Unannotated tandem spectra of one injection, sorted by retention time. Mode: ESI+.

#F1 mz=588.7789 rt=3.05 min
m/z	intensidad
187.1068	100
300.1185	58
171.0752	58
454.2286	41
357.1742	34
155.0797	32
268.1296	30
143.0814	26
456.2090	25
127.0856	23
455.2286	16
211.1053	16
144.0839	15
495.2556	14
357.1383	14
399.1818	14
143.1183	14
325.1455	13

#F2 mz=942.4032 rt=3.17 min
m/z	intensidad
204.0841	100
559.2366	70
942.4025	60
274.0926	55
823.3400	40
722.3043	34
925.3976	32
446.1460	32
186.0730	32
144.0627	29
221.1117	29
570.2253	26
531.2415	26
723.3099	25
560.2389	25
550.2574	24
541.2275	23
98.0606	23

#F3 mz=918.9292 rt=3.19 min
m/z	intensidad
414.1996	100
584.2646	52
415.2009	42
138.0545	36
681.3182	34
317.1447	33
354.1727	30
682.3181	30
204.0857	30
268.1303	28
851.3906	26
274.0935	20
297.1585	19
366.1371	17
831.3866	17
451.2314	17
888.4145	17
220.0901	16

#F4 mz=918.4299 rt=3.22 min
m/z	intensidad
414.1941	100
204.0872	38
317.1445	37
451.2268	35
415.1989	34
681.3204	31
297.1525	30
584.2706	29
889.4215	28
682.3203	28
226.1157	27
535.2480	26
269.1606	25
354.1786	25
704.3373	24
186.0768	24
274.0901	23
888.4158	20

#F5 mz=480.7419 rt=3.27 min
m/z	intensidad
136.0748	100
215.1379	89
129.1022	55
110.0701	53
187.0842	50
159.0883	49
120.0811	40
217.1181	35
230.1310	29
173.0906	27
170.0587	26
130.0500	25
257.1160	25
405.1442	25
216.1377	24
325.1127	24
163.0428	24
249.1371	24

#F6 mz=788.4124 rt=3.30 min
m/z	intensidad
316.1848	100
788.4154	73
204.0845	65
197.1253	61
403.2198	52
299.1722	47
169.1317	43
437.2146	39
770.4036	37
157.0588	37
455.2363	37
473.2320	35
438.1955	34
168.0636	34
492.2804	29
669.3553	28
282.1388	27
535.2372	27

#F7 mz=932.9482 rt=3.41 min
m/z	intensidad
414.1941	100
204.0845	65
186.0753	59
126.0519	51
274.0923	46
268.1374	39
916.4501	37
297.1911	37
226.1188	36
139.0566	36
358.1749	33
168.0634	32
535.2483	30
584.2711	28
167.0354	28
317.1451	27
382.2045	26
415.2028	26

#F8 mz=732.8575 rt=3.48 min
m/z	intensidad
159.0906	100
159.1118	98
187.1074	56
130.0635	53
260.1379	50
503.2948	41
204.0832	38
138.0542	35
688.3715	31
270.1461	28
288.1469	28
456.2238	26
160.1136	20
355.1152	20
217.0824	19
274.0869	19
347.2054	19
187.0834	19

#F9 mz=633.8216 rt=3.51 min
m/z	intensidad
187.1078	100
187.0711	24
159.0767	20
300.1561	17
355.1714	9
334.1370	9
171.1145	9
110.0702	9
183.1490	8
317.1086	8
188.1107	8
288.1555	7
371.1912	7
383.1719	7
132.0996	6
585.3214	6
365.1548	6
298.1781	6

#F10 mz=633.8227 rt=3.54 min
m/z	intensidad
187.1074	100
300.1597	36
187.0730	35
173.0953	26
272.1633	26
110.0701	26
313.1386	26
136.0773	25
159.0821	25
288.1555	23
170.0441	22
334.1391	20
216.0962	19
265.1177	19
141.0718	19
183.1483	18
147.1160	18
254.1554	18

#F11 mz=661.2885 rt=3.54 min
m/z	intensidad
187.1078	100
231.0618	51
362.1034	48
104.0532	22
475.1867	21
286.1053	20
363.1050	19
188.1110	17
334.1093	15
285.0202	13
185.0553	11
476.1889	11
156.0107	11
430.1848	9
447.1884	9
270.1469	9
399.1857	9
203.0639	9

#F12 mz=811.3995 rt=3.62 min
m/z	intensidad
274.0914	100
204.0853	49
186.0748	32
126.0544	25
197.0435	24
292.1022	22
215.1380	22
751.4347	20
144.0648	17
138.0543	15
211.1430	13
308.1922	11
167.0338	11
121.0279	11
275.0977	9
215.0518	9
752.4360	8
214.0697	8

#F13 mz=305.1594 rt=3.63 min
m/z	intensidad
177.0537	100
145.0271	60
169.1354	36
112.0874	31
178.0567	21
117.0355	18
175.1153	15
147.0439	15
198.1287	15
211.1113	15
144.0816	14
146.0283	14
238.9281	14
149.0630	13
197.1272	12
244.0992	12
149.0954	12
53.0189	11

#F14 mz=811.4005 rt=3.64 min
m/z	intensidad
274.0910	100
204.0861	51
186.0757	38
292.1035	32
126.0540	28
215.1391	26
751.4324	25
167.0331	24
197.0442	20
275.0944	19
179.0333	16
138.0542	15
168.0643	14
256.0796	12
752.4331	11
366.1395	10
215.0558	10
144.0653	10

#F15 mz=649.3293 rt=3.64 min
m/z	intensidad
319.1378	100
325.1845	77
649.3260	75
120.0799	69
172.0689	58
129.1002	51
156.0119	51
430.2083	50
271.1372	50
214.1194	48
557.2704	48
183.1491	46
187.1040	42
370.2050	42
410.2046	41
394.1707	41
169.0951	41
303.1146	40

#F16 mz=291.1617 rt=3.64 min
m/z	intensidad
278.0591	100
279.0585	91
263.0716	68
277.0871	67
229.0949	63
201.0554	62
267.0966	61
179.0911	55
207.0760	55
235.0729	53
252.0713	53
157.1103	48
216.0285	48
253.0865	48
144.0792	47
130.0624	45
158.0084	44
160.0804	44

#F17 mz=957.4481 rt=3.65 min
m/z	intensidad
274.0911	100
204.0858	30
197.0448	19
256.0810	18
292.1018	18
275.0947	18
186.0742	16
215.1386	11
138.0546	11
168.0648	10
196.0594	10
121.0281	10
167.0333	10
308.1899	9
751.4295	9
205.0898	9
495.1796	8
852.4786	8

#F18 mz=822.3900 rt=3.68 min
m/z	intensidad
204.0842	100
274.0919	76
186.0757	70
539.2758	62
292.1013	52
314.0789	45
183.1478	37
138.0533	37
126.0533	36
144.0616	34
163.0425	31
496.1297	26
437.7305	25
168.0636	25
677.3424	25
539.7759	24
540.2736	24
676.8351	24

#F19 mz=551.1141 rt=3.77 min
m/z	intensidad
398.0683	100
430.0952	79
276.0314	57
399.0732	43
167.0680	31
238.0153	26
193.0844	26
207.0883	23
161.0581	22
262.0149	22
431.0963	21
312.0896	21
370.0715	16
415.0708	13
133.0650	12
366.0408	12
355.0511	12
158.0248	11

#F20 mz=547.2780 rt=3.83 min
m/z	intensidad
189.0846	100
120.0799	60
276.0304	48
188.0705	38
332.1090	38
167.0720	33
154.0490	31
162.0914	31
285.1503	29
136.0740	28
159.0869	27
215.1358	26
190.0876	26
187.1057	25
316.1392	25
137.0289	24
126.0567	24
169.0997	24

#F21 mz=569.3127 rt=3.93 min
m/z	intensidad
569.3122	100
151.0986	12
213.1245	11
231.1092	10
110.0697	9
165.0505	9
261.0731	8
147.0812	8
159.0798	8
285.1342	8
268.1615	7
171.0776	7
245.1071	7
120.0836	7
187.1061	7
284.1267	7
283.1144	7
371.1256	7

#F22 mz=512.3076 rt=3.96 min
m/z	intensidad
227.1020	100
129.1015	73
199.1055	65
185.1631	42
228.1051	34
173.0895	33
187.1078	32
201.1197	30
453.1974	28
120.0790	26
175.1175	25
231.1717	25
215.1388	25
136.0745	24
213.1616	24
118.0855	23
338.1633	22
147.0431	22

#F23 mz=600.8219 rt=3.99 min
m/z	intensidad
147.0755	100
228.1331	53
130.0489	47
260.1596	38
303.0522	36
129.1025	34
204.1019	24
298.1560	22
329.1399	21
148.0485	21
448.7345	20
528.2803	20
136.0718	19
270.1300	19
156.0790	19
198.1149	19
273.1594	19
418.2366	19

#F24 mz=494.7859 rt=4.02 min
m/z	intensidad
173.1288	100
129.1013	60
284.0935	36
201.1210	32
255.1139	28
217.0814	26
174.1308	25
156.0731	24
458.2589	23
226.1198	23
136.0766	22
229.1497	21
379.1538	21
176.1064	20
459.2681	20
284.1222	19
177.0513	19
492.2407	17

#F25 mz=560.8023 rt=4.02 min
m/z	intensidad
120.0801	100
129.0992	32
163.0355	24
136.0747	24
177.0301	19
171.1059	18
199.1842	17
245.1206	17
188.0751	17
245.0881	16
265.1232	16
143.0795	16
138.0872	15
121.0842	15
272.1654	15
173.1261	15
290.1429	15
137.0172	14

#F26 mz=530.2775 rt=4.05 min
m/z	intensidad
173.1258	100
129.1014	57
229.1553	51
110.0709	41
270.1072	27
186.1221	26
201.1236	25
273.1519	24
483.2939	24
342.2067	23
130.0884	21
159.0889	21
205.0485	21
120.0770	21
333.1631	20
144.1006	20
298.1275	19
312.1653	19

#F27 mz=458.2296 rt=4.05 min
m/z	intensidad
120.0789	100
229.1520	61
369.1851	58
159.0909	54
136.0742	50
155.1224	47
207.1125	38
215.1376	36
217.0749	35
256.1423	35
247.1230	35
130.0867	33
308.1678	32
228.1334	31
175.0819	30
201.1218	30
284.1519	30
370.1857	29

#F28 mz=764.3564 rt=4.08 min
m/z	intensidad
301.1153	100
230.0791	81
120.0792	67
562.2154	50
226.1178	47
448.1843	39
675.3135	39
302.1154	37
658.2786	35
747.3160	34
369.1769	32
239.0694	31
362.1471	30
177.0567	30
634.3146	29
266.0863	29
228.1317	27
203.1396	27

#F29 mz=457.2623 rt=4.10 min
m/z	intensidad
201.1218	100
229.1202	40
116.0712	26
110.0717	20
369.1860	19
245.1159	14
200.1356	14
159.0903	13
202.1264	12
136.0755	12
170.0281	12
215.1337	12
120.0816	11
130.0858	11
439.2202	11
294.1778	11
197.0937	11
269.1618	10

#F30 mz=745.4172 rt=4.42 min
m/z	intensidad
745.4163	100
120.0808	28
146.0601	19
173.0881	18
130.0875	15
211.1447	14
187.1066	14
322.1145	14
384.2169	13
136.0745	12
138.0534	12
300.1571	12
474.2219	12
333.1635	11
213.1192	11
492.1763	11
564.2640	10
247.1083	10

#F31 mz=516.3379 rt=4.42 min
m/z	intensidad
163.0385	100
145.0276	11
164.0417	11
135.0437	6
187.1439	5
117.0327	4
143.1196	4
254.1486	4
197.1310	4
110.0689	3
146.0287	3
136.0747	3
215.1379	3
319.0804	3
245.1841	3
118.0379	3
159.0811	2
171.1086	2

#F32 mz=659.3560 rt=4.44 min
m/z	intensidad
229.1542	100
228.0968	48
226.1541	47
157.0609	33
175.0705	29
246.1071	20
493.2872	20
333.1415	17
129.1006	17
147.0782	16
325.2245	16
313.1837	15
315.1312	15
286.1383	14
181.0962	14
199.1066	13
610.3546	12
129.0655	11

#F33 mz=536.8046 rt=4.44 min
m/z	intensidad
229.1536	100
527.7629	56
226.1546	50
163.0386	45
157.0969	41
528.2615	39
185.0899	32
268.1251	28
129.1003	26
159.0914	25
377.0813	24
120.0801	23
183.1478	23
325.2235	22
230.1561	18
528.7657	17
359.0746	16
155.0799	15

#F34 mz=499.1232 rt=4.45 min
m/z	intensidad
177.0537	100
163.0388	98
145.0266	37
319.0826	30
166.0838	27
322.1624	26
128.0745	25
425.1853	24
111.0418	22
264.1275	22
229.1544	21
234.1107	21
300.1360	21
480.2139	21
126.0541	20
141.1028	20
199.1773	20
215.1357	20

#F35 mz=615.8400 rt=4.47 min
m/z	intensidad
229.1535	100
159.0757	27
131.0804	23
258.1436	16
226.1551	14
129.1037	14
286.1378	12
185.0935	12
228.0949	11
230.1554	10
268.1274	10
376.2187	9
163.0380	9
227.1586	9
120.0796	8
412.2610	8
177.0594	8
250.1189	8

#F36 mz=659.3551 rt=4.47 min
m/z	intensidad
229.1533	100
228.0969	58
226.1500	37
157.0585	36
175.0692	22
493.2913	18
199.1111	17
246.1062	16
129.1008	16
611.3574	15
171.1172	15
230.1593	14
159.0736	14
120.0801	14
158.0628	14
288.1208	14
610.3560	13
287.1346	13

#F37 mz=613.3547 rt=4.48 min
m/z	intensidad
229.1538	100
303.0850	71
286.1378	35
258.1425	21
230.1577	19
159.0770	17
385.2092	15
171.1135	15
304.0886	12
226.1527	12
357.2084	12
365.2151	10
215.1382	10
177.0530	10
493.8209	9
129.1025	9
153.0184	8
259.1448	8

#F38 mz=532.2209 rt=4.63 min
m/z	intensidad
217.1575	100
235.1685	63
218.1591	14
155.0780	11
130.0629	10
163.0378	10
116.0723	9
529.2944	9
132.0811	9
173.1273	8
229.1525	8
187.1476	8
236.1727	8
129.1026	7
211.1129	7
256.1037	7
182.1098	7
272.1771	7

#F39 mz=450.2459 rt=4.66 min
m/z	intensidad
450.2434	100
135.0414	30
336.1930	27
274.1404	23
302.1366	23
109.1018	22
313.1835	21
211.1332	21
247.1415	21
157.0745	20
185.0913	20
145.1015	20
91.0531	19
167.0866	19
161.1304	19
273.1823	19
124.0353	19
180.1005	19

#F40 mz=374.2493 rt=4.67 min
m/z	intensidad
219.1737	100
374.2533	33
220.1747	30
141.0919	24
209.1017	21
203.1432	19
235.0602	19
171.1322	18
135.1186	18
228.1333	17
155.0903	17
252.1995	17
279.1128	16
210.1263	16
288.1284	15
130.0647	15
191.0556	15
183.1466	14

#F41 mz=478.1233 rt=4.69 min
m/z	intensidad
229.1534	100
120.0802	66
230.1582	59
124.0368	38
106.0285	31
199.1060	31
156.0744	29
355.1041	29
136.0751	28
163.0393	27
255.1086	26
207.1079	26
281.1829	25
249.1194	25
110.0710	24
211.1378	24
218.1395	24
415.7267	23

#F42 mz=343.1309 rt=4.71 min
m/z	intensidad
184.0416	100
185.0446	28
156.0504	24
225.0720	16
181.0951	14
138.0515	13
124.0725	13
281.0905	13
167.0097	12
297.1301	12
126.0535	12
172.0788	12
163.0347	11
269.1249	11
343.1316	11
159.0761	10
166.0308	10
131.0048	10

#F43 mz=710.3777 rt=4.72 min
m/z	intensidad
219.1472	100
247.1437	98
120.0784	81
457.2285	56
248.1435	52
163.0349	47
360.2266	37
130.0540	34
544.2444	31
233.1629	30
171.1124	29
147.0421	29
475.1767	29
244.1252	27
367.1972	27
243.1320	26
207.1086	25
177.0491	24

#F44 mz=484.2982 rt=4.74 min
m/z	intensidad
484.2999	100
438.2959	28
156.0769	28
110.0718	21
120.0787	15
309.1073	12
482.2990	12
244.0898	12
439.2967	12
482.2205	10
375.2090	10
236.0180	9
112.0858	9
213.0829	9
223.2299	9
406.1231	9
149.0943	9
141.0224	8

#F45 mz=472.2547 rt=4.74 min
m/z	intensidad
472.2530	100
159.0919	16
133.0840	15
120.0822	15
229.1536	15
215.1241	14
469.7511	14
305.1378	13
221.1360	12
216.1592	11
469.2510	10
245.1300	10
124.0390	10
152.0589	9
315.1414	9
470.2538	9
180.0873	9
321.1160	8

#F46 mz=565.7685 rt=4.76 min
m/z	intensidad
535.7592	100
536.2618	68
457.2047	47
526.7526	39
536.7629	27
457.7065	26
527.2558	22
565.7693	18
490.3519	16
512.7449	15
145.0490	14
161.1314	13
430.3293	12
458.2068	12
527.7587	10
512.2420	9
556.7598	9
255.2073	8

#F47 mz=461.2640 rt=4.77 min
m/z	intensidad
133.0844	100
287.1225	54
151.0749	40
159.0761	35
226.1599	31
110.0710	30
116.0679	29
152.0735	25
185.0816	25
166.0862	25
201.1224	25
145.0470	24
231.1120	24
287.0536	24
265.1329	23
245.0916	23
175.1230	23
88.8642	22

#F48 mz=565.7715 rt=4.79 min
m/z	intensidad
535.7607	100
536.2604	62
457.2047	48
526.7541	46
527.2551	26
536.7622	24
565.7708	20
457.7068	18
430.3311	16
145.0483	15
490.3511	13
512.2415	12
255.2090	11
121.0645	11
161.1313	10
163.0584	10
527.7540	9
135.0782	7

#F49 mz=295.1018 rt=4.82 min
m/z	intensidad
163.0383	100
145.0268	40
135.0426	36
105.0701	34
115.0383	23
117.0329	21
146.0301	20
177.0547	18
169.0098	16
97.0252	16
149.0628	16
231.0089	13
164.0396	13
189.0207	13
150.0595	12
107.0470	11
249.0275	11
136.0464	11

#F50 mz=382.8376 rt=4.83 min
m/z	intensidad
207.0315	100
189.0216	47
225.0428	25
236.0383	23
191.0447	23
361.1265	21
161.1327	21
208.0374	19
242.0506	19
201.0053	18
173.0471	17
229.0287	17
231.0142	17
190.0352	17
158.9929	16
105.0693	15
206.0374	14
237.0321	14

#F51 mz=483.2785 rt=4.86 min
m/z	intensidad
110.0697	100
156.0762	69
466.2858	61
420.2838	48
438.2952	47
151.1077	40
133.0848	36
199.1120	36
187.0696	35
177.1078	31
196.0748	29
241.1207	29
319.1352	28
439.2999	27
277.1544	25
329.1084	25
321.1945	24
381.1912	24

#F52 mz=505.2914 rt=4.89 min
m/z	intensidad
133.0850	100
136.0723	42
177.1115	38
375.1056	29
331.1754	23
145.0273	23
299.1407	21
267.1338	20
344.1624	20
144.0804	20
245.1316	19
110.0727	19
221.1404	18
235.1164	18
148.1082	17
167.0740	17
347.0818	17
227.0955	17

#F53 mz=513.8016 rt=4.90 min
m/z	intensidad
133.0853	100
177.1122	55
422.1551	54
233.0670	52
144.0768	45
188.1081	44
343.1977	44
110.0712	43
199.1840	42
268.1286	41
213.1625	40
296.0880	38
265.1672	35
163.0390	34
281.1330	33
120.0799	33
213.0871	32
229.1529	32

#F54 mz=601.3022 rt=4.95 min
m/z	intensidad
136.0746	100
253.0939	53
249.1584	37
397.2179	35
110.0712	32
277.1524	30
464.1865	29
250.1614	29
391.1923	26
439.1728	24
552.2548	23
230.0706	23
156.0751	22
130.0576	22
229.1544	21
308.1593	21
325.1896	20
182.0614	20

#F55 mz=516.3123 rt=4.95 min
m/z	intensidad
133.0850	100
102.0676	52
177.1134	43
163.0362	36
259.1094	33
124.0810	32
177.0522	28
215.1344	27
145.0260	25
120.0780	22
117.0680	21
213.1131	21
224.0951	21
229.1215	19
163.1103	18
266.0920	18
347.1374	18
185.1280	18

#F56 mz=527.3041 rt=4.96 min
m/z	intensidad
133.0845	100
177.1104	75
144.0779	35
221.1387	32
302.1469	29
124.0780	26
102.0658	21
303.1524	19
225.0978	18
391.1906	18
146.0917	17
120.0840	17
223.0667	17
270.1237	16
237.1249	16
269.1275	16
455.2268	15
178.1140	15

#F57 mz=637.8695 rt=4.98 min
m/z	intensidad
227.1755	100
199.1808	49
326.2433	33
199.1457	21
228.1772	20
256.1419	19
175.1178	19
213.1606	19
303.1737	17
173.0966	17
136.0754	16
163.0380	15
173.1280	14
231.1079	13
387.1997	13
511.2151	13
444.2102	12
193.1032	12

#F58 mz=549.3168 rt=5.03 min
m/z	intensidad
133.0853	100
144.0756	85
177.1103	77
124.0784	39
188.1019	34
156.0759	24
217.0788	22
435.1898	22
196.0804	22
136.0752	21
134.0923	20
304.1552	20
166.0862	20
252.1174	20
531.2908	19
110.0713	19
299.1935	18
181.0570	18

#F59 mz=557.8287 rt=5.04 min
m/z	intensidad
144.0750	100
177.1119	92
166.0908	90
110.0709	86
156.0744	86
133.0832	81
368.2631	69
179.0673	68
130.0634	66
289.1111	64
365.1418	64
179.1285	63
188.1029	60
457.2522	59
120.0803	58
255.1104	57
227.0760	55
235.1221	54

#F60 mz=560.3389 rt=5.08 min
m/z	intensidad
133.0847	100
155.0979	34
177.1110	32
146.0949	32
124.0790	29
223.1446	25
165.0855	23
160.0936	20
301.1554	19
110.0707	19
159.0911	18
113.0595	17
120.0774	17
134.0858	17
195.1184	17
197.1301	17
231.1012	16
175.0983	16

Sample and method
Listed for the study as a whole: Homo sapiens, Rattus norvegicus
MS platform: maXis
Preparation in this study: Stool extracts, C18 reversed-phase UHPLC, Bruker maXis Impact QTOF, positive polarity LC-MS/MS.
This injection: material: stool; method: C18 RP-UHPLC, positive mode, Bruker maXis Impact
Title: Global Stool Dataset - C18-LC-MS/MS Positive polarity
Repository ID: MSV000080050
